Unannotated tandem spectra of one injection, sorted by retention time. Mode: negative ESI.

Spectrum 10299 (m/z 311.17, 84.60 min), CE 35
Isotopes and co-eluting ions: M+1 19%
# mz, Height
182.9648, 100
293.2535, 94
184.0442, 21
196.8061, 8
252.9323, 7
169.9332, 6
199.1685, 4
238.9879, 3
197.9283, 3
274.9148, 3
266.7336, 3
98.9530, 3
257.2250, 2
290.8450, 2

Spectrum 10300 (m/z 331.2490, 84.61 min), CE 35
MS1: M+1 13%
# mz, Height
313.3190, 100
295.1818, 22
285.1426, 12
312.3864, 6
286.9510, 5
269.2626, 5
181.2304, 4
217.0923, 3
185.0287, 3
211.8436, 3
108.9787, 3
251.1641, 3
198.8554, 3
156.8878, 2

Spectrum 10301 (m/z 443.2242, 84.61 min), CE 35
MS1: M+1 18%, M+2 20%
# mz, Height
425.2760, 100
399.4066, 84
352.9965, 67
335.2954, 58
387.3733, 55
313.1994, 47
371.2698, 46
381.3430, 44
215.2036, 29
168.8378, 27
229.1849, 26
286.3008, 23
339.0601, 21
390.4101, 21

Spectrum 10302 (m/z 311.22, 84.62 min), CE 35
# mz, Height
183.0075, 100
293.1864, 87
267.2794, 26
249.2877, 20
196.9341, 14
247.2007, 13
184.0300, 11
269.0750, 6
170.1401, 4
197.8910, 4
273.0402, 3
225.8777, 3
243.1724, 3
265.1339, 3

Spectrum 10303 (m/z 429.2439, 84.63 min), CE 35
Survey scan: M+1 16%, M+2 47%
# mz, Height
411.2822, 100
383.3098, 51
412.0587, 35
385.0262, 33
394.0937, 23
386.0409, 23
393.3478, 23
413.1578, 22
391.3828, 22
254.8145, 20
165.1719, 17
327.3972, 16
146.8694, 16
399.1674, 14

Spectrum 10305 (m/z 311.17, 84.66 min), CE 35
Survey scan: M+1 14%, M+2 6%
# mz, Height
293.1982, 100
183.0619, 98
267.2475, 21
249.1632, 20
183.9908, 17
247.2190, 10
198.0692, 9
170.1833, 7
197.0706, 5
243.1599, 5
221.0099, 5
141.0819, 4
253.2688, 4
217.1443, 4

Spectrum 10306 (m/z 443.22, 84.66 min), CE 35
# mz, Height
425.3217, 100
353.2471, 72
387.3930, 68
407.1462, 55
396.9351, 51
408.2327, 49
389.2157, 34
424.2505, 25
344.3544, 25
381.4657, 25
277.0927, 24
255.1552, 24
426.3648, 20
337.0045, 20

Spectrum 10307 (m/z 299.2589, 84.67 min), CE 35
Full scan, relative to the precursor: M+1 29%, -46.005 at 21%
# mz, Height
281.1857, 100
283.1071, 63
237.1927, 31
284.1104, 31
254.7191, 22
282.3205, 15
183.0803, 12
215.1056, 9
261.8418, 8
205.2038, 8
267.0728, 6
223.2238, 5
256.1102, 5
226.9640, 5

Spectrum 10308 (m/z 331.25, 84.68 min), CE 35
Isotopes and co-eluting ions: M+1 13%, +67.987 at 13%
# mz, Height
313.3822, 100
287.2404, 9
312.7303, 8
285.0630, 8
185.0431, 6
295.2343, 5
289.1164, 5
269.2545, 4
271.2654, 4
114.8827, 4
264.9621, 3
257.0172, 3
197.1087, 3
245.1646, 3

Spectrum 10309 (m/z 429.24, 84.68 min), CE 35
# mz, Height
341.2963, 100
413.2416, 70
411.2826, 69
393.1193, 62
385.2184, 60
339.0563, 43
409.8745, 38
383.2160, 34
371.1992, 33
311.1569, 21
324.7188, 20
325.4049, 19
177.1211, 15
147.0443, 14

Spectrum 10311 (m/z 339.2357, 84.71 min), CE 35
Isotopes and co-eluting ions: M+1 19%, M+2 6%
# mz, Height
321.2377, 100
182.9576, 22
323.3950, 21
295.2946, 9
239.0408, 4
183.9682, 4
170.0670, 2

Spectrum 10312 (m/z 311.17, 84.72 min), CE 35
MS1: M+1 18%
# mz, Height
182.9527, 100
293.2277, 74
267.2393, 26
184.0382, 17
247.2486, 12
249.2857, 12
197.0338, 11
212.0317, 6
169.9909, 6
185.1180, 5
226.2082, 5
241.1635, 3
275.0892, 3
198.1160, 3

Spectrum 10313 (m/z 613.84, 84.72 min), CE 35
# mz, Height
568.6747, 100
567.9340, 81
595.0884, 79
562.0676, 60
577.4530, 56
465.1655, 51
570.4161, 51
303.1960, 50
580.0644, 49
555.4119, 45
519.4102, 45
269.1954, 45
548.9716, 45
440.1615, 44

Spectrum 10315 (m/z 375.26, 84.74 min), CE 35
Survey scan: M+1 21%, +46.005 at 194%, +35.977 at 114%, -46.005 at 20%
# mz, Height
357.4164, 100
343.4221, 49
359.1472, 18
356.7968, 18
331.2690, 17
339.2704, 8
251.2813, 7
347.6566, 5
355.2220, 5
215.1018, 4
247.0143, 3
253.0342, 3
327.2014, 3
304.0735, 3

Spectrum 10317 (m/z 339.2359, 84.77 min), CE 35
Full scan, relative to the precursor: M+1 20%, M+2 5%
# mz, Height
321.2408, 100
182.9660, 22
323.3201, 22
295.2137, 6
184.0436, 4
170.0594, 2
229.2354, 2

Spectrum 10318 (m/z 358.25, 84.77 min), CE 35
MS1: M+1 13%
# mz, Height
340.3216, 100
339.3083, 68
324.3386, 24
341.3650, 16
342.2522, 12
285.2799, 9
323.3713, 9
314.0957, 7
322.3173, 7
286.2400, 6
272.1580, 6
299.2820, 5
231.2007, 5
257.2033, 5

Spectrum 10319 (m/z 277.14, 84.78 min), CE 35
# mz, Height
233.0963, 100
133.9428, 93
127.1304, 61
259.1369, 38
135.0736, 31
204.9508, 27
235.0707, 26
121.0065, 19
106.9502, 17
147.0023, 15
248.9098, 11
203.1895, 10
217.1510, 9
250.7836, 8

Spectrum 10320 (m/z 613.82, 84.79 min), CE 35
# mz, Height
539.9890, 100
343.0729, 100
593.2390, 84
293.9825, 70
492.2659, 67
578.1187, 54
517.6172, 53
577.0945, 50
523.9453, 46
572.8186, 43
559.6359, 43
454.1894, 42
567.1125, 40
413.2251, 32

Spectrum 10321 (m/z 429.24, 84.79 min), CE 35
# mz, Height
341.2624, 100
339.3630, 73
383.0667, 43
411.0164, 38
393.2228, 36
361.1073, 30
394.1745, 17
413.0956, 16
392.2359, 13
297.3307, 13
293.2234, 13
391.1581, 11
217.2174, 11
147.0386, 11

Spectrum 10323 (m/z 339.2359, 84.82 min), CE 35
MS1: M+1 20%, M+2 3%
# mz, Height
321.2421, 100
323.3078, 21
183.0709, 13
184.0124, 5
295.3090, 5

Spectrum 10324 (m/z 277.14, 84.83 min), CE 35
# mz, Height
233.0830, 100
133.9240, 59
127.0978, 57
259.1046, 28
120.9617, 26
205.1475, 23
135.0672, 17
146.9884, 12
235.2328, 11
106.9772, 7
187.1932, 6
144.8916, 5
161.1945, 5
217.2336, 4

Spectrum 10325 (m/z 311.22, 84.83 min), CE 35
# mz, Height
182.9785, 100
293.2061, 99
183.9931, 21
249.2845, 21
267.2684, 18
196.9637, 14
247.2859, 8
269.3026, 7
243.1866, 7
170.0519, 7
211.0457, 5
184.8826, 5
225.9318, 4
274.8795, 3

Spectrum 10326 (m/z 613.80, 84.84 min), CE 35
# mz, Height
595.2992, 100
575.2949, 41
570.1997, 40
538.6189, 29
529.3625, 23
577.1943, 22
565.8815, 22
311.2167, 21
269.1362, 17
516.1906, 14
485.4172, 13
578.6835, 13
441.1431, 11
577.9165, 11

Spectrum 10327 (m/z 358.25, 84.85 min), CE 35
# mz, Height
340.3015, 100
341.3546, 15
324.3956, 13
323.3279, 10
215.1730, 10
342.2730, 8
243.1226, 7
298.2259, 6
229.0257, 6
258.1797, 6
271.2435, 5
299.3125, 4
297.1710, 4
272.1424, 4

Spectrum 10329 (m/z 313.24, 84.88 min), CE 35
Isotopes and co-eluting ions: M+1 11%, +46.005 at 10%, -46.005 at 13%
# mz, Height
295.2559, 100
251.2646, 30
269.1810, 21
197.1084, 17
267.3049, 10
199.0917, 8
184.9824, 7
277.0573, 6
183.1665, 5
297.2572, 5
213.0685, 3
233.1480, 3
186.0833, 3
256.1126, 3

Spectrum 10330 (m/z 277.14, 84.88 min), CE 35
# mz, Height
233.1235, 100
133.9302, 84
126.9692, 81
235.2124, 35
135.0579, 30
249.1677, 25
107.0672, 15
121.0085, 14
205.1111, 14
258.9685, 12
146.9103, 9
153.0750, 7
209.0204, 7
87.0895, 5

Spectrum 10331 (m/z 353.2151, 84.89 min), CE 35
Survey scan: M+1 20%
# mz, Height
335.3242, 100
337.3381, 23
259.2670, 15
307.2697, 6
241.2800, 4
183.0030, 4
277.3481, 4
309.3237, 3
325.1556, 3
311.2333, 3
197.1381, 2
336.2662, 2
283.1631, 2

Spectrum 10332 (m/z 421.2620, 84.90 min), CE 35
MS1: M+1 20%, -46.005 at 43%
# mz, Height
403.2705, 100
357.2300, 50
377.2977, 17
374.9464, 17
383.1752, 14
385.0689, 11
339.2629, 11
291.1094, 10
340.9312, 9
379.4598, 7
389.2451, 7
336.0813, 7
195.0903, 5
309.0949, 5

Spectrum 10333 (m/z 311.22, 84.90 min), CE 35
# mz, Height
183.0165, 100
293.3051, 78
267.3371, 16
184.1024, 12
197.1478, 9
247.1285, 5
239.2361, 4
269.1433, 4
295.2182, 4
198.0298, 3
243.2038, 3
274.9904, 3
211.1630, 3
170.0997, 3

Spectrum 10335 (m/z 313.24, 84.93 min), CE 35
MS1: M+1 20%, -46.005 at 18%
# mz, Height
295.2295, 100
251.2639, 20
269.2507, 11
197.1168, 10
267.0775, 9
183.1857, 8
185.0292, 7
199.2360, 5
185.9832, 4
293.3256, 4
210.9464, 4
296.9891, 3
212.8117, 2
194.9715, 2

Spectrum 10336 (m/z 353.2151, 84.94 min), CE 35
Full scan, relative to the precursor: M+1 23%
# mz, Height
335.2324, 100
337.3613, 19
259.3028, 8
317.2872, 4
336.1570, 3
182.9712, 3
283.2607, 3
338.3637, 3
269.1045, 2
184.9795, 2

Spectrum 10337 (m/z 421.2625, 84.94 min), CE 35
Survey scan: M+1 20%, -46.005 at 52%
# mz, Height
403.3023, 100
339.3373, 30
375.0769, 25
385.2029, 19
377.3102, 17
383.9752, 16
361.2408, 12
404.3144, 12
341.3484, 11
327.3179, 8
386.2508, 7
367.3650, 7
237.0991, 7
378.3453, 6

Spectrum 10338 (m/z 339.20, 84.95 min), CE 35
# mz, Height
321.3304, 100
183.0329, 21
323.3046, 18
295.3434, 8
184.1135, 3

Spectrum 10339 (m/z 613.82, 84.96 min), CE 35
# mz, Height
576.4691, 100
285.9298, 86
194.9901, 76
569.2538, 73
375.4192, 68
577.3640, 65
513.7538, 65
593.3503, 65
567.3665, 62
547.6430, 58
595.3457, 56
507.3503, 54
481.0940, 50
586.2261, 49

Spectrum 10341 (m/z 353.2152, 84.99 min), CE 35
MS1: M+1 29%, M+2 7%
# mz, Height
335.3578, 100
337.1651, 20
259.2592, 10
309.3164, 6
183.0431, 5
336.2680, 3

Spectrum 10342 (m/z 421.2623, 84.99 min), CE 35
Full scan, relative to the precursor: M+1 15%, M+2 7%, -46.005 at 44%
# mz, Height
403.2433, 100
357.2714, 60
325.3362, 39
375.0984, 26
339.3577, 23
353.0914, 22
341.2302, 14
375.7685, 14
384.1940, 14
195.9325, 12
386.4007, 10
389.3509, 9
315.1922, 7
379.0832, 6

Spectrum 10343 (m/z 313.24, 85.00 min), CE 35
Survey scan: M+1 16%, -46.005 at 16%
# mz, Height
295.3081, 100
269.2762, 34
251.2020, 34
253.1759, 24
197.1402, 21
267.2592, 17
183.1574, 12
241.2155, 7
184.9660, 7
296.2359, 7
249.3083, 6
199.1833, 5
276.8795, 4
155.0236, 3

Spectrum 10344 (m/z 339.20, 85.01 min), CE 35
# mz, Height
321.2661, 100
183.0207, 22
323.3233, 20
295.2897, 5
197.1224, 2

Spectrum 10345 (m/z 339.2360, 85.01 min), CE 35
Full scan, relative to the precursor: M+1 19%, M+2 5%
# mz, Height
323.2434, 100
325.2027, 15
297.2620, 11
198.8231, 5
295.0656, 3
184.9631, 2
253.2804, 2
313.2946, 2

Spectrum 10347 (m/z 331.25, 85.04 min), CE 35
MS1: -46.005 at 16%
# mz, Height
313.2489, 100
269.2692, 10
299.3592, 6
235.9940, 6
285.3585, 6
315.3222, 5
217.0439, 4
295.2802, 4
257.1128, 4
297.2185, 2
259.1218, 2
311.2651, 2
271.2926, 2

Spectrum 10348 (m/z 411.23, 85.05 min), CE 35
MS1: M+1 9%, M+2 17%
# mz, Height
339.3981, 100
393.3350, 96
367.2469, 72
395.1097, 55
321.3648, 24
357.3940, 22
263.1082, 21
392.4630, 21
297.1911, 18
371.2327, 15
183.0480, 15
343.4139, 13
327.4055, 13
147.0766, 13

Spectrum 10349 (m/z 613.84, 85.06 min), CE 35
# mz, Height
596.2794, 100
567.4964, 72
575.6937, 68
577.4525, 68
321.2515, 62
528.3522, 53
595.2534, 52
541.8171, 45
509.4249, 45
331.0471, 44
560.1122, 34
569.4189, 28
473.2554, 27
483.2019, 23

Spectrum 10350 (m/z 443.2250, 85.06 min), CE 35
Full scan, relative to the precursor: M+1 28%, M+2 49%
# mz, Height
387.4557, 100
424.4240, 84
425.4197, 76
399.0305, 51
353.3876, 42
388.3749, 42
406.3598, 33
277.2077, 33
407.1684, 26
355.1893, 25
201.2357, 23
389.3802, 21
397.3551, 18
415.3877, 16

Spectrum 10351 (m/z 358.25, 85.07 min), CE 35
# mz, Height
340.3325, 100
339.2962, 56
341.2472, 11
324.3702, 9
314.3613, 7
323.3027, 6
342.1539, 6
342.8988, 4
202.0962, 3
322.2826, 3
300.3402, 3
268.9889, 3
170.9695, 3
242.1075, 3

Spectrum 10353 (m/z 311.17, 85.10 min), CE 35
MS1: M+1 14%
# mz, Height
183.0305, 100
267.2669, 18
292.7737, 13
183.9453, 11
247.1186, 8
198.0185, 6
196.8758, 6
243.0670, 5
141.0093, 4
254.1862, 3
125.1222, 3
269.2806, 3
283.2706, 2
170.0682, 2

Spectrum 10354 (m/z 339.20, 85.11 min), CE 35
# mz, Height
321.2726, 100
183.0027, 15
323.2710, 14
295.2168, 4
184.0285, 3
271.1884, 3
283.2799, 2

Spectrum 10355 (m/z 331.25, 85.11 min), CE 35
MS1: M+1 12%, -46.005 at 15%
# mz, Height
313.3179, 100
295.0842, 14
287.1876, 8
311.2242, 6
269.1454, 5
199.0508, 5
246.2628, 4
285.3234, 4
271.1672, 3
260.0654, 2

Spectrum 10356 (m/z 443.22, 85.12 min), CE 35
# mz, Height
353.3085, 100
425.2282, 98
387.3997, 79
399.0936, 62
407.4834, 54
335.2609, 33
397.0837, 31
299.8780, 24
354.9149, 22
183.0225, 21
378.1617, 17
289.2757, 16
401.0336, 16
406.0810, 14

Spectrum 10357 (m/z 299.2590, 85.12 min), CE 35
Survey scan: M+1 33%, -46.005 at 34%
# mz, Height
281.2907, 100
282.8436, 41
253.2845, 32
255.3189, 32
263.2418, 29
237.1976, 17
211.2519, 10
254.2545, 9
284.1914, 9
264.0417, 9
239.0942, 8
225.2672, 7
169.1624, 7
200.9008, 5

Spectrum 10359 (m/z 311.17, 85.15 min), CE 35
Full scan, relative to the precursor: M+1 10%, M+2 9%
# mz, Height
183.0934, 100
293.2949, 96
249.2213, 27
184.0441, 25
267.2175, 21
197.0419, 8
198.1246, 7
247.2085, 6
268.9528, 6
240.1280, 4
252.9935, 4
199.0616, 4
170.1298, 3
181.1313, 2

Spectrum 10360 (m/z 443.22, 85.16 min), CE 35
# mz, Height
397.3896, 100
399.4142, 70
425.1868, 55
142.9299, 36
335.2761, 29
353.2206, 27
339.2384, 27
198.9381, 23
225.2798, 23
384.4624, 20
369.1150, 18
291.1386, 18
337.3381, 18
383.3750, 17

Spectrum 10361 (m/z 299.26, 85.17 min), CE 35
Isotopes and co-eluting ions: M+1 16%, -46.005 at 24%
# mz, Height
281.2982, 100
255.2663, 44
237.3018, 30
283.1343, 28
262.0061, 20
263.9485, 12
241.1766, 11
225.1915, 9
263.2632, 8
239.0560, 8
235.0887, 5
197.1632, 5
257.1502, 5
282.0022, 5

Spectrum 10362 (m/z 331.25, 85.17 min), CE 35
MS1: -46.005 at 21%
# mz, Height
313.2361, 100
268.3008, 20
285.2686, 16
267.1781, 13
303.2724, 9
269.2325, 9
287.0510, 6
314.3465, 5
171.0068, 4
262.1192, 4
287.7073, 3
316.2998, 3
252.8943, 2
263.1010, 2

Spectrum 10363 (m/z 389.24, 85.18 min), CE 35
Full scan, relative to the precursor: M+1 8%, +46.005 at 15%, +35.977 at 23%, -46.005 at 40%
# mz, Height
371.3218, 100
353.1810, 22
372.3631, 20
158.8984, 19
329.4086, 9
343.2848, 9
303.3593, 6
327.0434, 6
346.0876, 6
213.1680, 5
251.1329, 5
325.1500, 5
176.9376, 5
344.9778, 5

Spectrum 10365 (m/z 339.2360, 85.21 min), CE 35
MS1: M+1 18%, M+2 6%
# mz, Height
321.2498, 100
183.0582, 16
323.3372, 15
184.0252, 5
295.0820, 4

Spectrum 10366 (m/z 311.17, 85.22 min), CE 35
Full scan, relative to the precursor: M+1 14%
# mz, Height
183.0381, 100
293.2436, 89
183.9910, 16
197.1381, 13
267.0821, 12
247.2321, 11
198.1887, 9
239.2360, 6
169.9738, 4
167.1837, 3
229.1443, 3
239.9839, 3
199.0772, 2

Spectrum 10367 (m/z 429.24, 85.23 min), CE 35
# mz, Height
339.2252, 100
341.1329, 92
383.2206, 78
411.2823, 72
393.3427, 44
387.1344, 30
399.3258, 30
385.1701, 26
257.1199, 21
370.1992, 20
412.1089, 19
385.7735, 18
369.1903, 18
388.2381, 18

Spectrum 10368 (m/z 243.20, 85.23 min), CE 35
# mz, Height
197.1826, 100
225.1704, 74
199.2160, 42
227.1520, 34
183.1771, 33
225.9669, 33
171.1595, 21
223.2297, 20
185.1267, 18
181.1394, 14
168.9968, 13
151.0386, 12
207.1734, 11
200.9729, 10

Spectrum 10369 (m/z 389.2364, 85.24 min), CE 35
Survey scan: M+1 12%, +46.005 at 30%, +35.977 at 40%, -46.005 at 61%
# mz, Height
371.3192, 100
159.0941, 23
372.4479, 16
345.3598, 12
373.4052, 11
353.3514, 10
177.0545, 9
328.9943, 7
213.1610, 7
339.2880, 6
343.4083, 6
204.8525, 4
327.0410, 4
344.6825, 4

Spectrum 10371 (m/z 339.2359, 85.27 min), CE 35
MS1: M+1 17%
# mz, Height
321.2883, 100
323.3796, 20
182.9898, 19
255.2189, 3
295.2665, 3
184.0865, 3
170.0588, 3
275.2383, 2

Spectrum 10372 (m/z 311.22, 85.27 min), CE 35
# mz, Height
182.9509, 100
293.2693, 93
249.2694, 52
267.2168, 28
183.9605, 24
283.3206, 9
198.1072, 9
197.0865, 8
243.2311, 6
239.2010, 5
170.0011, 4
211.9898, 3
211.1576, 3
253.1846, 3

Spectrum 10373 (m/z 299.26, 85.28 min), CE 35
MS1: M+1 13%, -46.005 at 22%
# mz, Height
281.3505, 100
255.0138, 80
283.0860, 70
253.1720, 52
237.1892, 37
227.1133, 23
261.9604, 20
263.1166, 18
263.9343, 18
239.1888, 17
184.9996, 16
265.1082, 8
282.1985, 7
255.8185, 6

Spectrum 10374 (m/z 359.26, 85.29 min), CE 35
# mz, Height
341.3036, 100
340.4166, 9
299.3011, 3
313.1893, 2

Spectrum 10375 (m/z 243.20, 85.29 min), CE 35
# mz, Height
225.2594, 100
197.2040, 33
199.0267, 26
227.1823, 23
223.0422, 12
181.2309, 11
183.0772, 10
127.0293, 9
206.9562, 8
149.0049, 8
130.0151, 8
141.0705, 6
211.1947, 6
158.8712, 4

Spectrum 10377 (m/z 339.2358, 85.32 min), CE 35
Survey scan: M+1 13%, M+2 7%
# mz, Height
321.3187, 100
183.0179, 17
323.3603, 16
183.9487, 3
169.8577, 2

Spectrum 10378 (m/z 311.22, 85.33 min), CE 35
# mz, Height
183.0520, 100
293.2461, 97
183.9854, 17
247.2648, 9
248.7424, 8
267.3206, 7
196.9374, 7
251.0339, 6
209.2170, 6
239.1255, 5
243.3047, 4
225.1054, 4
275.1560, 4
198.0804, 3

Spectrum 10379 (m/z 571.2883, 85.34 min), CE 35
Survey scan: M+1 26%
# mz, Height
553.3314, 100
525.1982, 94
222.9468, 54
533.5538, 48
556.2615, 38
506.6502, 34
510.8463, 27
333.3550, 23
479.2356, 23
524.0629, 23
491.3087, 16
451.3195, 15
528.0240, 15
411.4488, 15

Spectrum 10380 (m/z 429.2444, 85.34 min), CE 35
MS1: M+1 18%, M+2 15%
# mz, Height
411.1038, 100
339.2390, 65
383.3242, 44
385.2902, 32
355.2882, 21
263.1169, 21
342.7609, 20
393.0942, 18
371.2622, 15
413.1183, 15
361.0861, 15
323.3154, 13
349.2804, 12
247.0691, 11

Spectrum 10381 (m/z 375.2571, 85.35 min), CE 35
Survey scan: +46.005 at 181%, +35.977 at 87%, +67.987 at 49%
# mz, Height
357.3855, 100
343.3949, 31
339.2819, 31
330.6933, 16
309.1209, 9
358.3185, 7
301.1728, 7
274.1904, 4
306.7211, 4
278.8342, 4
332.9345, 3
303.3242, 2

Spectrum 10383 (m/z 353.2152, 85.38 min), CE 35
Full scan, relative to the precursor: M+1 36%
# mz, Height
335.2660, 100
337.3209, 32
259.2505, 13
199.1623, 6
283.0789, 4
241.2425, 4
317.0743, 4
182.9796, 3
269.2540, 3
329.4106, 3
263.0822, 2

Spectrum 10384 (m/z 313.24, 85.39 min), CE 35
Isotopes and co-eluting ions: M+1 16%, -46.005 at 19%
# mz, Height
295.2634, 100
197.1772, 43
269.2656, 36
253.1540, 27
199.1624, 22
267.2940, 22
185.0388, 20
213.2703, 15
183.0411, 12
286.2175, 8
284.8628, 8
226.7842, 7
275.1245, 5
255.1295, 5

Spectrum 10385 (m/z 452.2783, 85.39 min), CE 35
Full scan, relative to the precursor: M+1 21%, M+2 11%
# mz, Height
255.2778, 100
433.7834, 4
391.2522, 4
195.9759, 3
408.3495, 3
435.4721, 2
213.9156, 2

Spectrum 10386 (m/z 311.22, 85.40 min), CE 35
# mz, Height
249.2219, 100
183.0226, 75
293.3471, 75
184.0246, 18
267.3064, 18
197.1058, 10
247.1509, 10
211.8189, 7
198.1407, 5
239.0455, 5
253.2533, 4
225.0688, 2
124.9163, 2
237.2175, 2

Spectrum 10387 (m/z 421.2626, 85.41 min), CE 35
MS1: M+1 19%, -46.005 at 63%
# mz, Height
403.2326, 100
339.2387, 59
357.3805, 46
325.2318, 26
361.4255, 18
404.1610, 15
389.3097, 13
376.7784, 13
333.2224, 11
375.0590, 10
404.9422, 9
320.9900, 9
348.1415, 8
267.2245, 8

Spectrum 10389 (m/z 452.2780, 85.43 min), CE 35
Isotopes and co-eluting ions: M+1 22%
# mz, Height
255.3227, 100
416.0133, 6
195.9966, 4
413.8964, 3
433.8633, 2

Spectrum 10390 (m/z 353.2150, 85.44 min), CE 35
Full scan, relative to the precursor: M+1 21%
# mz, Height
335.2820, 100
337.3357, 18
259.2798, 10
241.1158, 5
336.2831, 5
277.3391, 3
183.0050, 3
319.1850, 3
307.0974, 3

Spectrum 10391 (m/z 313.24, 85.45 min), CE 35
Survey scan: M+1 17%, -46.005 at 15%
# mz, Height
295.1585, 100
269.3107, 27
185.1262, 19
253.2085, 19
249.2659, 9
199.1465, 8
297.1962, 6
213.2393, 6
270.1240, 5
277.1850, 5
233.2609, 5
267.1052, 4
271.0258, 3
94.9767, 3

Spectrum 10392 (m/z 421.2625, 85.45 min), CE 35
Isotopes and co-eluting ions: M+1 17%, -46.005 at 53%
# mz, Height
403.2664, 100
339.3551, 33
375.1980, 28
267.1006, 9
329.2385, 8
152.9191, 7
341.3552, 7
377.2947, 6
385.3106, 5
225.0916, 4
118.8658, 4
199.0764, 4
361.6979, 3
321.1332, 3

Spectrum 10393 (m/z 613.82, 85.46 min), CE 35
# mz, Height
595.2415, 100
567.4372, 71
568.4183, 63
596.2272, 43
578.1003, 34
555.3284, 34
585.5715, 28
569.3941, 28
516.2397, 27
529.1639, 26
241.2214, 26
315.1170, 23
523.9739, 22
577.1777, 20

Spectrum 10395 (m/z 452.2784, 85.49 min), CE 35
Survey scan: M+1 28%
# mz, Height
255.3193, 100
434.2921, 3

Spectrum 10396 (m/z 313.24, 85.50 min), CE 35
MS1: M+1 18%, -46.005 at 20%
# mz, Height
295.2215, 100
251.2391, 24
269.3348, 19
197.1660, 17
183.1928, 10
185.0732, 10
295.8928, 9
297.2630, 9
249.1846, 7
277.1970, 7
219.2209, 7
250.2764, 6
267.2201, 6
169.2050, 5

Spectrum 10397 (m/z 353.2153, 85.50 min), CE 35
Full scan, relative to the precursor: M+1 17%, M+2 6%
# mz, Height
335.3185, 100
337.2646, 16
259.2203, 8
309.2891, 4
307.0949, 4
317.0622, 3
183.2140, 3
315.8434, 2

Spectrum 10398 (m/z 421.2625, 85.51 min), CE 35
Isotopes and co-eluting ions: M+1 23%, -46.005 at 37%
# mz, Height
403.2869, 100
375.1155, 32
357.2938, 23
376.8794, 19
385.3053, 16
341.1325, 13
386.2068, 11
361.3139, 10
251.2195, 7
375.8929, 6
399.0945, 6
339.3704, 6
357.8987, 4
299.3072, 3

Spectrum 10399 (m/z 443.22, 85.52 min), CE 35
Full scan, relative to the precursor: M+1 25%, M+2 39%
# mz, Height
387.3819, 100
425.1568, 70
399.4815, 43
353.0760, 41
379.2568, 41
426.1678, 41
397.3455, 38
407.1501, 18
383.3702, 17
371.2529, 15
354.3596, 15
406.1576, 14
296.2592, 14
271.2984, 11

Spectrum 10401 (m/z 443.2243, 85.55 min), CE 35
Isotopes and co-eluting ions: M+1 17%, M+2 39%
# mz, Height
397.3236, 100
353.2478, 57
399.4438, 53
424.9911, 51
383.4640, 46
388.4354, 45
398.4399, 39
337.3730, 38
195.0251, 35
385.0782, 35
259.2230, 31
389.4402, 30
384.3955, 26
408.1619, 22

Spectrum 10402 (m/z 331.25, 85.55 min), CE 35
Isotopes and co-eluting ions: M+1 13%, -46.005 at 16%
# mz, Height
313.2930, 100
268.2743, 15
285.0342, 13
287.1574, 9
130.9693, 6
263.0624, 5
295.0652, 4
271.2137, 4
303.1801, 3
241.1991, 2
126.8830, 2
316.9350, 2
293.2931, 2

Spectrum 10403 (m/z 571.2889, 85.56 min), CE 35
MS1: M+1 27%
# mz, Height
553.2573, 100
479.2919, 66
333.1965, 58
223.0895, 55
554.1763, 39
535.4165, 35
496.9167, 34
531.0541, 32
552.6122, 28
411.4894, 25
525.2851, 23
534.6400, 20
527.4620, 19
528.9877, 17

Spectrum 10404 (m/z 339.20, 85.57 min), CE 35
# mz, Height
321.2915, 100
183.0228, 26
323.2902, 18
183.9897, 5
295.1700, 3
275.2673, 2

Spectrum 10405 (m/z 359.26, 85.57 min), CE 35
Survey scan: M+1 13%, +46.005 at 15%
# mz, Height
341.4118, 100
340.7596, 12
343.3192, 7
313.1600, 2
344.3067, 2
342.2635, 2

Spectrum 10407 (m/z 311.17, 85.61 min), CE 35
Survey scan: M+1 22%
# mz, Height
249.2722, 100
182.9684, 87
293.2674, 69
184.0369, 21
198.1452, 9
197.2109, 9
170.0253, 5
225.0815, 5
211.0250, 5
239.0690, 5
265.1644, 4
247.2344, 3
223.1401, 3
185.1825, 3

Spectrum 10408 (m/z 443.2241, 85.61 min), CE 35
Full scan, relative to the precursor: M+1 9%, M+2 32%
# mz, Height
425.3019, 100
424.4864, 52
389.0512, 44
387.4676, 38
353.3810, 34
396.9492, 28
399.0387, 27
407.4634, 25
244.8413, 17
291.1941, 15
397.8714, 14
337.2045, 14
406.2821, 13
409.3473, 12

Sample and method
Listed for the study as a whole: food metagenome, blank sample
Instrument: LTQ-FT (Thermo Fisher Scientific)
This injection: food: Yogurt; organism: food metagenome
Study: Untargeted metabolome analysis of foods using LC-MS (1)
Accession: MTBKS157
